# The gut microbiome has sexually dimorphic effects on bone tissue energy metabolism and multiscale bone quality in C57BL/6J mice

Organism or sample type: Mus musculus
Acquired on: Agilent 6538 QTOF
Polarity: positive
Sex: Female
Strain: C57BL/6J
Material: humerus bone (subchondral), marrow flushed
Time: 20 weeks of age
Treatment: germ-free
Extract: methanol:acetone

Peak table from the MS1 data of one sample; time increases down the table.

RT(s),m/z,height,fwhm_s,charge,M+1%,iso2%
52,686.434,1.4e3,7,-,-,-
53,425.281,1.9e3,5,-,-,-
100,217.220,5.2e3,12,-,-,-
117,472.429,5.9e3,7,-,-,-
119,854.570,6.0e3,5,-,-,-
125,906.813,6.2e3,15,-,-,-
134,991.792,5.8e3,15,-,-,-
138,540.878,6.2e3,20,-,-,-
138,104.339,5.0e3,10,-,-,-
142,517.218,6.4e3,12,-,-,-
143,1008.782,5.6e3,7,-,-,-
145,940.793,6.0e3,20,-,-,-
146,557.874,5.0e3,11,-,-,-
151,685.842,5.7e3,7,-,-,-
151,753.826,5.0e3,8,-,-,-
153,104.257,5.9e3,25,-,-,-
154,104.229,6.2e3,19,-,-,-
154,156.135,6.1e3,15,-,-,-
154,106.108,5.7e3,14,-,-,-
154,104.310,4.9e3,14,-,-,-
160,232.149,6.2e3,10,-,-,-
160,245.133,6.0e3,22,-,-,-
162,116.102,5.7e3,14,-,-,-
164,147.087,6.1e3,65,-,-,-
166,583.285,6.2e3,20,-,-,-
166,131.959,5.4e3,23,-,-,-
166,162.145,4.7e3,14,-,-,-
168,526.833,4.8e3,5,-,-,-
172,104.261,5.3e3,10,-,-,-
173,506.290,6.1e3,22,-,-,-
173,124.175,5.6e3,49,-,-,-
173,124.191,4.0e3,16,-,-,-
176,139.910,6.3e3,16,-,-,-
176,459.211,4.7e3,5,-,-,-
177,104.317,5.1e3,8,-,-,-
180,151.126,5.6e3,15,-,-,-
180,104.360,4.5e3,8,-,-,-
181,385.171,6.0e3,7,-,-,-
181,121.102,5.8e3,64,-,-,-
181,139.117,5.3e3,38,-,-,-
